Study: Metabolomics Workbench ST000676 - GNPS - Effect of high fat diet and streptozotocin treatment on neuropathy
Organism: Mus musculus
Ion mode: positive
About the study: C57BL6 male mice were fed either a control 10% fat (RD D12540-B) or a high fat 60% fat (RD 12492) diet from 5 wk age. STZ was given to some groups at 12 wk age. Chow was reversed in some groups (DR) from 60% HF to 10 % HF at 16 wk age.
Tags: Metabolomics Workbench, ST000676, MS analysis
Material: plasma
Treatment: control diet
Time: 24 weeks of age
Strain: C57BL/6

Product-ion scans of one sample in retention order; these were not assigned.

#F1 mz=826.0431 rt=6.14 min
m/z | 184.0722 | 478.3304 | 479.3322 | 550.3328 | 551.3348 | 623.5085 | 624.5048 | 697.9297 | 785.4442 | 826.0455
intensity | 2 | 10 | 3 | 9 | 4 | 3 | 2 | 4 | 2 | 100

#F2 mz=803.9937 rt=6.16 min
m/z | 184.0729 | 185.0757 | 599.5052 | 621.4864 | 745.4832 | 758.5726 | 759.5659 | 782.5724 | 783.5757 | 784.5776
intensity | 44 | 4 | 1 | 12 | 14 | 9 | 1 | 90 | 100 | 31

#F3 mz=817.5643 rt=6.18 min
m/z | 184.0724 | 628.5388 | 645.4885 | 758.5714 | 759.5723 | 769.4811 | 782.5737 | 783.5740 | 784.5784 | 806.5666
intensity | 23 | 8 | 6 | 9 | 100 | 7 | 3 | 7 | 5 | 36

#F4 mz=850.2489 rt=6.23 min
m/z | 223.0632 | 281.0507 | 341.0199 | 355.0702 | 371.1043 | 429.0916 | 445.1267 | 758.5716 | 815.2216 | 850.2544
intensity | 4 | 9 | 8 | 34 | 26 | 12 | 14 | 13 | 14 | 100

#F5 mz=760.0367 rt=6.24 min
m/z | 86.0971 | 124.9994 | 166.0622 | 184.0723 | 185.0750 | 186.0765 | 496.3405 | 497.3405 | 757.1501 | 758.1563
intensity | 4 | 9 | 1 | 100 | 36 | 4 | 1 | 2 | 5 | 1

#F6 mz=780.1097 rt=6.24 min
m/z | 146.9809 | 184.0729 | 185.0773 | 186.0766 | 575.5105 | 597.4869 | 721.4818 | 758.5681 | 759.5740 | 760.5770
intensity | 1 | 36 | 4 | 1 | 5 | 21 | 26 | 61 | 100 | 46

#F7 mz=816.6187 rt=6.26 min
m/z | 184.0729 | 758.5723 | 782.5720 | 783.5732 | 816.6241
intensity | 12 | 100 | 2 | 2 | 23

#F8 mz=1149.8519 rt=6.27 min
m/z | 184.0721 | 758.5699 | 759.5736 | 760.5710 | 760.6033 | 780.5508 | 781.5565 | 782.5677 | 783.5677 | 1149.8370
intensity | 14 | 100 | 61 | 7 | 3 | 15 | 22 | 57 | 30 | 12

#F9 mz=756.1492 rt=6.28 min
m/z | 125.0027 | 184.0737 | 185.0683 | 615.5209 | 615.5466
intensity | 2 | 100 | 3 | 8 | 6

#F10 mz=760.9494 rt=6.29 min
m/z | 86.0974 | 124.9998 | 184.0732 | 185.0760 | 186.0779 | 497.3437 | 498.3471 | 577.5126 | 758.1580
intensity | 3 | 8 | 100 | 55 | 32 | 2 | 2 | 2 | 11

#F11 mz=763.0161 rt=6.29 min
m/z | 184.0731 | 185.0758 | 186.0771 | 187.0804 | 760.1637
intensity | 100 | 51 | 44 | 13 | 5

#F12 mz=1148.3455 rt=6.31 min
m/z | 184.0730 | 575.5248 | 597.4913 | 721.4847 | 758.5742 | 759.5785 | 780.5555 | 781.5562 | 1148.3538
intensity | 5 | 1 | 3 | 7 | 69 | 6 | 100 | 8 | 25

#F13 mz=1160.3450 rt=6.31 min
m/z | 184.0744 | 597.4850 | 721.4883 | 758.5772 | 759.5783 | 780.5565 | 781.5609 | 782.5722 | 804.5507 | 1160.3398
intensity | 8 | 5 | 14 | 51 | 6 | 100 | 35 | 35 | 45 | 52

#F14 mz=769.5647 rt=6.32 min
m/z | 184.0717 | 194.0568 | 575.5017 | 576.5086 | 597.4844 | 600.5093 | 721.4800 | 758.5710 | 759.5693 | 769.5673
intensity | 16 | 8 | 3 | 8 | 7 | 4 | 9 | 74 | 3 | 100

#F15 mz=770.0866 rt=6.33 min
m/z | 184.0725 | 194.0539 | 575.4981 | 576.5139 | 597.4895 | 598.4929 | 721.4878 | 722.4799 | 758.5693 | 759.5771
intensity | 32 | 2 | 5 | 4 | 9 | 6 | 13 | 9 | 100 | 79

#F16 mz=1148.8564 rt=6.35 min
m/z | 184.0701 | 746.5919 | 758.5741 | 759.5782 | 780.5342 | 780.5693 | 781.5631 | 784.5844 | 785.5804 | 1148.8687
intensity | 12 | 12 | 100 | 25 | 16 | 36 | 21 | 14 | 7 | 21

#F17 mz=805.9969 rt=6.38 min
m/z | 184.0728 | 185.0762 | 601.5190 | 623.5017 | 747.4972 | 747.5695 | 784.5876 | 785.5913 | 786.5942 | 804.0037
intensity | 77 | 5 | 6 | 24 | 30 | 10 | 81 | 100 | 31 | 3

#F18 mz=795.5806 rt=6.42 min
m/z | 184.0724 | 601.5217 | 623.5005 | 626.5150 | 747.4894 | 784.5879 | 785.5895 | 786.6010 | 787.5955 | 795.5808
intensity | 15 | 2 | 11 | 2 | 15 | 100 | 7 | 2 | 1 | 43

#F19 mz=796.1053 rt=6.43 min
m/z | 184.0730 | 601.5181 | 623.5013 | 624.5023 | 747.4968 | 748.5040 | 784.5887 | 785.5932 | 786.5957 | 790.5840
intensity | 64 | 2 | 10 | 7 | 13 | 9 | 100 | 93 | 3 | 5

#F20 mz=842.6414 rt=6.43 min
m/z | 184.0730 | 783.5003 | 784.5880 | 842.6349
intensity | 11 | 1 | 100 | 37

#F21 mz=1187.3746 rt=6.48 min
m/z | 184.0730 | 747.4974 | 772.5762 | 784.5820 | 785.5919 | 806.5696 | 807.5752 | 808.5897 | 830.5690 | 1187.3652
intensity | 5 | 5 | 5 | 74 | 6 | 100 | 9 | 4 | 3 | 34

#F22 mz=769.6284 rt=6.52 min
m/z | 184.0729 | 579.5365 | 580.5399 | 628.5306 | 752.5562
intensity | 3 | 12 | 100 | 1 | 10

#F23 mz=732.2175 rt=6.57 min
m/z | 124.9996 | 184.0732 | 185.0766 | 713.5964 | 714.5883 | 714.6058 | 730.2750
intensity | 2 | 100 | 11 | 1 | 2 | 2 | 2

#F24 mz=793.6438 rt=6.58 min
m/z | 184.0729 | 185.0755 | 652.5392 | 734.5661 | 735.5764 | 784.5881 | 785.5860 | 791.0611
intensity | 48 | 7 | 4 | 14 | 100 | 2 | 2 | 2

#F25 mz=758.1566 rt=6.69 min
m/z | 124.9998 | 184.0735 | 185.0729 | 739.5974
intensity | 2 | 100 | 3 | 2

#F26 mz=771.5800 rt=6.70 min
m/z | 146.9802 | 184.0733 | 185.0758 | 194.0579 | 577.5174 | 578.5281 | 599.5036 | 723.4911 | 760.5882 | 761.5901
intensity | 2 | 31 | 3 | 1 | 3 | 2 | 8 | 17 | 100 | 6

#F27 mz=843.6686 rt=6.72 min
m/z | 184.0728 | 760.5857 | 785.5815 | 834.6026 | 835.6063 | 836.6277
intensity | 16 | 100 | 2 | 65 | 60 | 1

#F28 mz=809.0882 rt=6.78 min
m/z | 184.0728 | 625.5181 | 626.5204 | 749.5147 | 750.5175 | 760.5929 | 761.5952 | 782.5695 | 783.5804 | 809.0889
intensity | 76 | 71 | 57 | 100 | 83 | 55 | 40 | 54 | 34 | 38

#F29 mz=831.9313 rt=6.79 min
m/z | 184.0729 | 185.0759 | 506.3643 | 649.5161 | 773.5084 | 786.6075 | 787.5913 | 810.6017 | 811.6080 | 812.6180
intensity | 36 | 3 | 1 | 17 | 21 | 14 | 3 | 79 | 100 | 21

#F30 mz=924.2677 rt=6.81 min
m/z | 281.0538 | 341.0138 | 355.0677 | 371.1027 | 429.0904 | 445.1212 | 810.5938 | 864.5496 | 889.2498 | 924.2792
intensity | 8 | 7 | 24 | 19 | 14 | 13 | 4 | 4 | 8 | 100

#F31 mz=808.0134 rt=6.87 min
m/z | 146.9814 | 184.0726 | 185.0766 | 603.5353 | 625.5143 | 749.5153 | 786.6003 | 787.6045 | 788.6078
intensity | 1 | 39 | 4 | 3 | 12 | 17 | 80 | 100 | 31

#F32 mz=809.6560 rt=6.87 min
m/z | 184.0730 | 604.5376 | 625.5145 | 626.5227 | 649.5186 | 749.5093 | 750.5117 | 773.5151 | 786.6027 | 787.6067
intensity | 100 | 12 | 12 | 53 | 7 | 15 | 83 | 8 | 54 | 6

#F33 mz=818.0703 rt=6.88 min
m/z | 184.0709 | 502.3439 | 506.3640 | 507.3541 | 526.3362 | 628.5340 | 675.9387 | 810.6027 | 815.4708 | 818.0778
intensity | 2 | 5 | 9 | 4 | 4 | 2 | 4 | 2 | 2 | 100

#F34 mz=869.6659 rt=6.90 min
m/z | 184.0727 | 786.6041 | 810.6037 | 811.6070 | 869.6619
intensity | 10 | 100 | 5 | 49 | 22

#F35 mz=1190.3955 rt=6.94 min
m/z | 184.0737 | 625.5175 | 749.5115 | 786.6027 | 787.6053 | 808.5829 | 809.5875 | 810.5945 | 834.5948 | 1190.3868
intensity | 4 | 3 | 6 | 76 | 5 | 100 | 7 | 1 | 1 | 32

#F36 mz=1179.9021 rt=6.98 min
m/z | 184.0733 | 774.5903 | 786.6037 | 787.6052 | 788.5982 | 789.6152 | 808.5850 | 809.5718 | 809.6122 | 812.6174
intensity | 7 | 6 | 100 | 52 | 7 | 5 | 10 | 5 | 6 | 6

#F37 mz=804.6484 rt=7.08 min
m/z | 184.0733 | 186.0771 | 635.5433 | 745.4908 | 746.6124 | 774.5834 | 774.6199 | 786.5979 | 796.5643 | 796.6035
intensity | 16 | 2 | 3 | 2 | 100 | 1 | 1 | 1 | 1 | 1

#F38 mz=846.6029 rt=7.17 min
m/z | 184.0727 | 663.5378 | 762.6044 | 763.6074 | 786.5900 | 787.5308 | 788.6204
intensity | 32 | 8 | 3 | 22 | 3 | 12 | 100

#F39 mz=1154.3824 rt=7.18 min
m/z | 184.0689 | 725.4786 | 725.5164 | 762.6013 | 762.6360 | 763.6156 | 764.5795 | 784.5923 | 785.6026 | 812.6333
intensity | 8 | 2 | 10 | 76 | 6 | 15 | 3 | 100 | 10 | 2

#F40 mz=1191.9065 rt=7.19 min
m/z | 763.5975 | 784.5899 | 785.5867 | 785.6220 | 785.6593 | 788.6297 | 810.5660 | 810.5934 | 810.6385 | 1191.9032
intensity | 6 | 21 | 8 | 6 | 6 | 6 | 6 | 18 | 8 | 100

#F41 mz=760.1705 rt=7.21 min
m/z | 124.9993 | 184.0724 | 185.0735
intensity | 2 | 100 | 5

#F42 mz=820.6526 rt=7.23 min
m/z | 184.0729 | 679.5668 | 761.5457 | 762.6034
intensity | 26 | 2 | 4 | 100

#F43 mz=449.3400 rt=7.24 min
m/z | 59.0623 | 222.7932 | 227.1828 | 449.3410
intensity | 40 | 4 | 10 | 100

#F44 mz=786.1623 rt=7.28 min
m/z | 86.0972 | 124.9996 | 184.0731 | 185.0757 | 767.6411 | 768.6558 | 784.1573
intensity | 1 | 3 | 100 | 5 | 2 | 2 | 1

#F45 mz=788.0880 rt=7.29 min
m/z | 86.0977 | 124.9995 | 184.0728 | 185.0752 | 186.0773 | 504.3487 | 524.3711 | 605.5550 | 786.1033
intensity | 2 | 5 | 100 | 3 | 1 | 1 | 4 | 1 | 13

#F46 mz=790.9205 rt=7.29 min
m/z | 125.0001 | 184.0732 | 185.0764 | 186.0779 | 788.1048
intensity | 5 | 100 | 54 | 28 | 13

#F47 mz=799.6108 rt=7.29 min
m/z | 184.0725 | 185.0762 | 194.0576 | 605.5524 | 606.5528 | 627.5359 | 751.5311 | 788.6178 | 789.6221 | 790.6344
intensity | 30 | 3 | 4 | 4 | 3 | 8 | 12 | 100 | 4 | 3

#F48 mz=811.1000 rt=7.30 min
m/z | 124.9996 | 184.0733 | 627.5284 | 628.5369 | 751.5200 | 752.5304 | 788.6185 | 793.6594 | 809.0743 | 811.1061
intensity | 2 | 100 | 9 | 3 | 11 | 5 | 5 | 6 | 3 | 4

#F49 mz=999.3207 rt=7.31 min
m/z | 355.0717 | 356.0734 | 371.1031 | 372.1041 | 429.0885 | 430.0842 | 446.1234 | 580.5435 | 721.5621 | 964.2634
intensity | 71 | 44 | 100 | 60 | 76 | 39 | 45 | 45 | 78 | 90

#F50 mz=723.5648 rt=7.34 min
m/z | 579.5347 | 580.5381 | 581.5411 | 582.5464 | 723.5657
intensity | 2 | 29 | 20 | 100 | 89

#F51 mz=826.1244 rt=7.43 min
m/z | 184.0731 | 631.5687 | 653.5492 | 654.5621 | 777.5452 | 778.5493 | 814.6360 | 815.6405 | 816.6444 | 826.1288
intensity | 39 | 3 | 5 | 5 | 12 | 9 | 100 | 94 | 5 | 51

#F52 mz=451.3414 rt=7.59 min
m/z | 59.0623 | 60.0665 | 60.0731 | 60.0786 | 102.1309 | 172.9747 | 173.0773 | 301.1461 | 451.3452
intensity | 25 | 9 | 2 | 1 | 6 | 2 | 4 | 16 | 100

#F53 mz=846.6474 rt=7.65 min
m/z | 184.0731 | 184.1439 | 185.0761 | 641.5861 | 663.5621 | 684.6699 | 787.5615 | 787.6871 | 788.6685 | 846.6448
intensity | 11 | 1 | 1 | 1 | 1 | 1 | 5 | 2 | 42 | 100

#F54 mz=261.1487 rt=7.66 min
m/z | 98.9733 | 99.9793 | 159.0018 | 159.0409 | 201.0299 | 226.1819 | 244.1529
intensity | 100 | 31 | 59 | 20 | 67 | 47 | 73

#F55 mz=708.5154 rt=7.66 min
m/z | 495.2680 | 551.3309 | 566.5493 | 567.5681 | 593.5116 | 607.3937 | 663.4562 | 667.2198 | 667.2599 | 708.5135
intensity | 6 | 12 | 1 | 9 | 1 | 18 | 34 | 1 | 1 | 100

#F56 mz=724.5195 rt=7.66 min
m/z | 59.0611 | 495.2658 | 496.2728 | 551.3226 | 552.3312 | 607.3932 | 608.3934 | 663.4540 | 664.4596 | 724.5188
intensity | 2 | 4 | 8 | 3 | 12 | 4 | 30 | 6 | 100 | 85

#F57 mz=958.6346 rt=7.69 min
m/z | 551.3241 | 551.3514 | 607.3607 | 607.3939 | 663.4543 | 680.4761 | 680.5204 | 898.5723 | 898.6171 | 958.6474
intensity | 4 | 2 | 2 | 11 | 100 | 18 | 3 | 2 | 3 | 5

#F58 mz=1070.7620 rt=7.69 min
m/z | 495.2635 | 607.4074 | 663.4565 | 680.4794 | 792.6089 | 792.6586 | 836.6674 | 1010.6402 | 1010.6908 | 1070.7606
intensity | 1 | 10 | 100 | 20 | 3 | 2 | 7 | 8 | 3 | 2

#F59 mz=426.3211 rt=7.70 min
m/z | 162.9467 | 222.0214 | 240.0320 | 264.2676 | 264.2884 | 396.8242 | 404.3210 | 417.3106 | 417.3319 | 426.3221
intensity | 22 | 7 | 2 | 12 | 1 | 3 | 10 | 14 | 1 | 100

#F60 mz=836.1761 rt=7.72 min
m/z | 652.6027 | 653.6072 | 776.5978 | 777.6021 | 836.1774
intensity | 57 | 52 | 74 | 100 | 15

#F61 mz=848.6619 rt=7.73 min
m/z | 184.0725 | 789.5764 | 790.6376 | 848.6620
intensity | 15 | 2 | 95 | 100

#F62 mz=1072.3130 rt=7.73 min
m/z | 281.0513 | 355.0666 | 371.1006 | 429.0799 | 429.1028 | 445.1211 | 503.1000 | 664.4714 | 1037.2805 | 1072.3153
intensity | 2 | 12 | 12 | 3 | 3 | 8 | 3 | 5 | 14 | 100

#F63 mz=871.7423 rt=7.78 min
m/z | 184.0733 | 811.6627 | 813.6895 | 871.7397
intensity | 12 | 1 | 100 | 23

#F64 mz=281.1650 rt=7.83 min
m/z | 121.0282 | 122.0315 | 123.0342 | 149.0228 | 150.0259 | 151.0278 | 205.0850 | 206.0905 | 207.0926 | 281.1658
intensity | 3 | 4 | 3 | 58 | 83 | 100 | 5 | 7 | 17 | 23

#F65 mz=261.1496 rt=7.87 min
m/z | 98.9746 | 99.9770 | 140.9967 | 158.9964 | 159.0326 | 160.0045 | 201.0230 | 201.0655 | 226.1490 | 244.1293
intensity | 98 | 35 | 25 | 93 | 53 | 36 | 30 | 100 | 32 | 33

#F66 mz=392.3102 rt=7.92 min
m/z | 57.0720 | 71.0864 | 113.1322 | 149.0225 | 150.0255 | 167.0325 | 168.0369 | 262.1523 | 279.1600 | 280.1615
intensity | 2 | 3 | 3 | 100 | 48 | 11 | 7 | 2 | 5 | 8

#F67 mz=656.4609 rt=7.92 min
m/z | 281.0124 | 309.0489 | 549.3002 | 579.3442 | 591.3774 | 620.6028 | 621.4175 | 638.6192 | 639.4221 | 656.4571
intensity | 13 | 37 | 17 | 10 | 70 | 28 | 38 | 34 | 19 | 100

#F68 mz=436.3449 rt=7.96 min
m/z | 71.0854 | 149.0233 | 167.0361 | 217.0555 | 377.1031 | 377.1361 | 391.2765 | 391.2972 | 401.2990 | 419.3055
intensity | 11 | 89 | 34 | 23 | 13 | 78 | 100 | 35 | 18 | 34

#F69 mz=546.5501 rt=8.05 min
m/z | 89.0575 | 89.0642 | 133.0825 | 151.0954 | 333.3027 | 347.3154 | 529.3856 | 529.5012 | 529.5320 | 546.5475
intensity | 3 | 2 | 3 | 35 | 2 | 5 | 14 | 4 | 2 | 100

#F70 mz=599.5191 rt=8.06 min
m/z | 59.0617 | 231.0964 | 453.3329 | 453.3505 | 510.4013 | 510.4240 | 526.4106 | 581.5585 | 597.5569 | 599.5153
intensity | 12 | 20 | 9 | 8 | 18 | 7 | 11 | 29 | 4 | 100

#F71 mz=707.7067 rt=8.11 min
m/z | 88.1126 | 369.3415 | 370.3562 | 413.2720 | 429.2413 | 566.5309 | 602.5883 | 620.5923 | 690.5087 | 707.7097
intensity | 19 | 3 | 3 | 3 | 18 | 4 | 13 | 5 | 5 | 100

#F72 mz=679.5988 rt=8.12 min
m/z | 59.0618 | 60.0669 | 262.2524 | 369.3451 | 579.5377 | 581.5514 | 602.5986 | 603.5831 | 603.6161 | 643.5486
intensity | 100 | 8 | 14 | 9 | 11 | 13 | 16 | 7 | 8 | 10

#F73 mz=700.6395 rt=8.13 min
m/z | 59.0620 | 332.2225 | 580.5414 | 580.5624 | 602.5228 | 602.5494 | 642.5790 | 642.6078 | 668.5037 | 700.6410
intensity | 4 | 5 | 6 | 4 | 16 | 5 | 13 | 5 | 4 | 100

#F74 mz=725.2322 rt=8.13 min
m/z | 59.0644 | 335.1325 | 357.2025 | 413.2711 | 451.3460 | 643.5240 | 643.5585 | 643.5798 | 665.4783 | 725.2294
intensity | 11 | 29 | 11 | 32 | 6 | 47 | 7 | 19 | 8 | 100

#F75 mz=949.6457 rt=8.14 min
m/z | 199.0748 | 219.1727 | 255.1373 | 311.2017 | 658.3661 | 764.4316 | 820.4846 | 876.5569 | 932.6136 | 949.6427
intensity | 2 | 20 | 7 | 6 | 2 | 3 | 12 | 16 | 13 | 100

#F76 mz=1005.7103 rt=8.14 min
m/z | 219.1725 | 255.1389 | 311.2012 | 367.2634 | 764.4200 | 820.4891 | 876.5150 | 876.5617 | 932.6252 | 1005.7011
intensity | 10 | 7 | 15 | 4 | 3 | 7 | 2 | 9 | 20 | 100

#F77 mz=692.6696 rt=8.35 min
m/z | 59.0620 | 301.1414 | 302.1457 | 413.2656 | 414.2695 | 577.5098 | 628.6039 | 657.5773 | 692.6655
intensity | 3 | 29 | 22 | 70 | 100 | 2 | 2 | 2 | 35

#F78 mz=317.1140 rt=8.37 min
m/z | 98.9735 | 128.9532 | 192.0253 | 210.9881 | 256.9618 | 258.2588 | 282.2579 | 299.1886 | 300.1390 | 317.1166
intensity | 2 | 9 | 1 | 1 | 9 | 2 | 6 | 2 | 1 | 100

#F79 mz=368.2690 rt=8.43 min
m/z | 88.1119 | 89.1153 | 90.1183 | 102.0902 | 199.9676 | 266.9820 | 301.1584 | 323.3171 | 351.2370 | 368.2649
intensity | 100 | 44 | 8 | 5 | 4 | 4 | 2 | 8 | 2 | 81

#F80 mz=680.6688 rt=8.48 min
m/z | 59.0623 | 439.2023 | 495.2671 | 551.3279 | 604.6026 | 607.3887 | 622.6137 | 662.6462 | 663.4549 | 680.6667
intensity | 12 | 1 | 5 | 7 | 4 | 11 | 1 | 3 | 37 | 100

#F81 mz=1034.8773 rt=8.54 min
m/z | 413.2667 | 644.5997 | 1034.8798
intensity | 13 | 100 | 71

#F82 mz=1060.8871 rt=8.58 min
m/z | 413.2687 | 670.6164 | 804.5755 | 1060.8853
intensity | 5 | 100 | 3 | 31

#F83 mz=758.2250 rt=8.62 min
m/z | 147.0652 | 184.0731 | 221.0842 | 281.0513 | 341.0186 | 355.0712 | 415.0373 | 429.0906 | 503.1089 | 758.2264
intensity | 1 | 4 | 3 | 13 | 5 | 4 | 4 | 7 | 12 | 100

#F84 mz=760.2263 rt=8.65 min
m/z | 184.0726 | 281.0504 | 282.0493 | 283.0499 | 341.0218 | 355.0718 | 431.0892 | 503.1076 | 505.1025 | 760.2233
intensity | 17 | 5 | 2 | 4 | 2 | 2 | 3 | 2 | 6 | 100

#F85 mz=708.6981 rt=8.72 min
m/z | 59.0612 | 88.1104 | 386.3555 | 387.3562 | 430.2455 | 593.5020 | 593.5266 | 673.5604 | 691.4956 | 708.6938
intensity | 8 | 11 | 21 | 12 | 13 | 8 | 8 | 14 | 12 | 100

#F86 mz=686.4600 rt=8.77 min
m/z | 113.1317 | 149.0221 | 167.0329 | 205.0855 | 261.1471 | 279.1580 | 390.0331 | 391.2842 | 408.3011 | 686.4504
intensity | 3 | 24 | 6 | 10 | 4 | 35 | 2 | 100 | 2 | 26

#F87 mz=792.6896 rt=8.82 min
m/z | 88.1122 | 184.0793 | 308.3030 | 607.5667 | 641.5811 | 651.5256 | 732.4879 | 757.6634 | 790.1396 | 792.6810
intensity | 15 | 1 | 1 | 3 | 1 | 1 | 1 | 1 | 1 | 100

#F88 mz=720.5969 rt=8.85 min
m/z | 161.1333 | 317.2068 | 317.2207 | 335.2215 | 369.3518 | 579.5355 | 702.6799 | 703.5692 | 703.7207 | 720.6027
intensity | 2 | 2 | 2 | 9 | 100 | 17 | 2 | 19 | 2 | 94

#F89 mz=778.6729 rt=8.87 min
m/z | 221.0469 | 237.0416 | 461.2950 | 473.3312 | 489.3219 | 491.3422 | 725.6155 | 743.6258 | 761.6328 | 778.6612
intensity | 12 | 5 | 5 | 23 | 4 | 5 | 9 | 93 | 18 | 100

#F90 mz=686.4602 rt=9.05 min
m/z | 113.1321 | 149.0220 | 167.0325 | 205.0856 | 261.1458 | 279.1580 | 296.1841 | 369.3571 | 391.2839 | 408.3086
intensity | 1 | 22 | 7 | 7 | 3 | 37 | 1 | 1 | 100 | 4

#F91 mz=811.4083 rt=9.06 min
m/z | 184.0720 | 185.0780 | 693.3577 | 709.3809 | 752.5238 | 811.4072
intensity | 4 | 1 | 1 | 28 | 1 | 100

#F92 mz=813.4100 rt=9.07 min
m/z | 184.0726 | 709.3837 | 710.3795 | 711.3803 | 813.4073
intensity | 4 | 2 | 1 | 29 | 100

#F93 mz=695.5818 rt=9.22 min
m/z | 147.1157 | 161.1338 | 327.2350 | 369.3526 | 579.5371 | 580.5408 | 678.5175 | 695.5774
intensity | 1 | 1 | 5 | 38 | 2 | 87 | 2 | 100

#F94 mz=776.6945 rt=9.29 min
m/z | 88.1127 | 102.0914 | 119.0275 | 360.3546 | 640.6257 | 658.6359 | 675.6655 | 680.6353 | 759.7313 | 776.6885
intensity | 9 | 2 | 5 | 8 | 100 | 2 | 20 | 2 | 6 | 66

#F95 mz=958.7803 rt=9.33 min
m/z | 301.1405 | 663.4539 | 679.6143 | 680.6215 | 958.7753
intensity | 27 | 2 | 1 | 100 | 30

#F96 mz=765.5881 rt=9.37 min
m/z | 102.1273 | 343.2581 | 579.5273 | 580.5421 | 680.6240 | 683.6233 | 683.6500 | 703.6073 | 705.5968 | 765.5844
intensity | 3 | 1 | 1 | 15 | 36 | 4 | 2 | 11 | 1 | 100

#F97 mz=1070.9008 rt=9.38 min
m/z | 184.0717 | 413.2669 | 414.2714 | 663.4573 | 679.6059 | 680.4927 | 680.6226 | 988.7594 | 1067.3995 | 1070.8870
intensity | 1 | 49 | 1 | 2 | 1 | 1 | 52 | 1 | 1 | 100

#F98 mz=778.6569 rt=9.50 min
m/z | 221.0477 | 237.0438 | 461.2905 | 473.3310 | 489.3308 | 491.3412 | 725.6133 | 743.6266 | 761.6403 | 778.6608
intensity | 13 | 5 | 4 | 23 | 3 | 5 | 9 | 93 | 17 | 100

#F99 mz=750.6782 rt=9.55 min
m/z | 88.1127 | 617.1894 | 715.6049 | 733.7657 | 750.6777
intensity | 37 | 2 | 3 | 2 | 100

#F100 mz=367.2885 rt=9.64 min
m/z | 88.1123 | 89.1154 | 301.1399 | 322.3114
intensity | 100 | 34 | 1 | 2
